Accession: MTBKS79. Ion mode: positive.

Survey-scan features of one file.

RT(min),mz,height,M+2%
6.22,152.038,1.2e4,-
6.25,727.225,4.7e4,-
6.25,505.176,3.5e4,-
6.27,556.167,5.2e4,-
6.27,152.037,1.4e4,-
6.30,1189.434,5.8e4,-
6.30,1139.651,3.4e4,-
6.32,147.076,3.4e4,-
6.32,361.153,2.5e4,-
6.32,595.220,2.3e4,-
6.35,343.123,3.1e4,-
6.35,381.084,2.4e4,-
6.38,836.270,4.0e4,-
6.38,381.070,3.4e4,-
6.38,432.170,3.2e4,-
6.38,379.038,2.9e4,-
6.40,360.153,5.4e4,-
6.40,618.210,4.6e4,-
6.40,1065.311,4.5e4,-
6.40,707.221,3.6e4,-
6.40,1495.811,3.3e4,-
6.40,783.216,2.6e4,-
6.40,494.147,2.6e4,-
6.40,475.177,2.6e4,-
6.40,723.181,2.2e4,-
6.40,458.198,2.1e4,-
6.45,684.255,5.7e4,-
6.45,649.218,5.6e4,-
6.45,543.131,4.8e4,-
6.45,494.161,1.8e4,-
6.47,652.229,5.1e4,-
6.47,1027.355,4.9e4,-
6.47,204.087,3.0e4,-
6.50,1386.496,4.5e4,-
6.50,832.292,3.8e4,-
6.50,523.186,3.4e4,-
6.52,702.234,4.4e4,-
6.52,1188.424,4.2e4,-
6.52,724.199,3.1e4,-
6.52,504.203,2.8e4,-
6.52,249.206,2.8e4,-
6.52,162.076,2.2e4,-
6.57,264.073,4.0e4,-
6.57,476.161,2.7e4,-
6.60,222.097,5.4e4,-
6.60,377.041,5.0e4,-
6.60,644.143,3.3e4,-
6.60,198.097,1.1e4,-
6.63,188.019,1.1e4,-
6.63,258.110,1.1e4,-
6.65,266.232,3.3e4,-
6.65,147.077,2.8e4,-
6.65,1140.655,2.5e4,-
6.65,441.100,2.4e4,-
6.65,376.090,1.4e4,-
6.65,551.351,1.3e4,-
6.68,543.132,2.6e4,-
6.68,235.182,2.4e4,-
6.68,810.398,1.9e4,-
6.68,304.634,1.3e4,-
6.68,326.116,1.0e4,-
6.71,1119.725,2.7e4,-
6.71,810.874,2.2e4,-
6.71,981.473,1.8e4,-
6.71,609.302,1.2e4,-
6.71,382.029,1.1e4,-
6.71,308.000,8.7e3,-
6.74,1139.651,3.8e4,-
6.74,147.076,2.9e4,-
6.74,249.206,2.5e4,-
6.74,811.918,1.6e4,-
6.74,188.016,1.2e4,-
6.74,380.022,1.2e4,-
6.74,304.641,1.2e4,-
6.74,811.377,1.0e4,-
6.74,189.015,8.8e3,-
6.78,609.270,3.6e4,-
6.78,236.184,2.9e4,-
6.78,266.232,2.6e4,-
6.78,235.176,2.4e4,-
6.78,611.287,2.3e4,-
6.78,540.611,2.3e4,-
6.78,242.085,2.2e4,-
6.78,263.011,1.8e4,-
6.78,610.211,1.1e4,-
6.81,1118.722,4.9e4,-
6.81,378.040,2.4e4,-
6.81,242.083,1.4e4,-
6.81,188.020,1.1e4,-
6.96,340.123,2.6e4,-
6.96,1101.621,1.7e4,-
7.00,460.202,4.7e4,-
7.09,1139.650,2.9e4,-
7.09,147.076,1.8e4,-
7.15,379.038,4.3e4,-
7.15,360.150,4.1e4,-
7.17,266.232,2.4e4,-
7.17,612.208,2.2e4,-
7.17,188.018,8.9e3,-
7.22,378.026,4.5e4,-
7.25,147.076,2.2e4,-
7.25,377.032,1.2e4,-
7.28,325.113,2.2e4,-
7.28,610.210,1.8e4,-
7.28,188.019,1.4e4,-
7.28,324.238,1.3e4,-
7.28,304.634,1.2e4,-
7.28,378.043,1.1e4,-
7.31,810.937,1.2e4,-
7.31,242.087,1.0e4,-
7.31,382.028,9.3e3,-
7.34,540.611,3.5e4,-
7.34,188.016,1.4e4,-
7.34,224.185,1.0e4,-
7.37,379.038,4.1e4,-
7.37,469.353,1.2e4,-
7.40,294.264,1.2e4,-
7.40,641.269,1.1e4,-
7.40,360.144,1.0e4,-
7.45,195.087,9.1e3,-
7.48,810.398,3.5e4,-
7.48,410.037,9.6e3,-
7.54,266.232,3.9e4,-
7.57,360.150,4.7e4,-
7.57,1123.677,1.6e4,-
7.57,810.437,1.2e4,-
7.60,381.035,1.4e4,-
7.60,324.207,1.1e4,-
7.60,198.185,1.1e4,-
7.60,198.097,9.6e3,-
7.68,1146.751,1.1e4,-
7.71,230.990,2.0e4,-
7.71,427.017,1.5e4,-
7.74,224.185,1.3e4,-
7.74,391.284,1.1e4,-
7.77,409.019,2.0e4,-
7.80,325.112,1.0e4,-
7.83,437.972,1.9e4,-
7.83,619.044,1.5e4,-
7.83,223.474,9.8e3,-
7.91,438.980,2.6e4,-
7.91,230.990,2.5e4,-
7.99,310.113,1.1e4,-
8.02,402.087,3.3e4,-
8.02,159.113,1.6e4,-
8.05,437.972,3.1e4,-
8.05,236.184,2.8e4,-
8.05,249.206,2.6e4,-
8.05,329.006,1.0e4,-
8.05,441.064,9.3e3,-
8.08,230.990,2.5e4,-
8.08,210.060,1.9e4,-
8.08,310.113,1.6e4,-
8.08,234.061,1.1e4,-
8.13,324.207,1.1e4,-
8.13,423.017,9.7e3,-
8.16,409.019,5.1e4,-
8.16,438.980,3.2e4,-
8.18,402.087,4.0e4,-
8.18,236.184,2.9e4,-
8.18,382.029,1.2e4,-
8.21,381.035,1.6e4,-
8.24,308.000,1.0e4,-
8.24,552.177,9.3e3,-
8.27,377.041,5.0e4,-
8.27,441.066,2.5e4,-
8.27,906.428,1.8e4,-
8.27,198.185,1.1e4,-
8.30,310.113,2.0e4,-
8.30,540.946,2.0e4,-
8.30,210.058,1.9e4,-
8.30,210.062,1.4e4,-
8.35,189.016,8.9e3,-
8.38,294.264,1.1e4,-
8.40,438.980,2.0e4,-
8.40,249.206,1.7e4,-
8.43,376.042,2.5e4,-
8.46,266.232,3.9e4,-
8.46,159.113,2.9e4,-
8.46,366.285,9.5e3,-
8.49,236.183,2.6e4,-
8.49,402.087,2.2e4,-
8.49,381.035,1.6e4,-
8.52,310.113,2.0e4,-
8.52,391.284,1.1e4,-
8.57,441.066,3.3e4,-
8.57,188.020,9.4e3,-
8.57,907.431,9.0e3,-
8.60,308.091,1.5e4,-
8.66,424.040,1.1e4,-
8.66,324.207,1.1e4,-
8.66,189.017,8.7e3,-
8.69,360.149,1.3e4,-
8.80,382.029,1.3e4,-
8.80,381.035,1.1e4,-
8.80,188.019,1.1e4,-
8.80,230.990,1.0e4,-
8.84,360.150,1.1e4,-
8.87,236.184,3.1e4,-
8.87,308.091,2.2e4,-
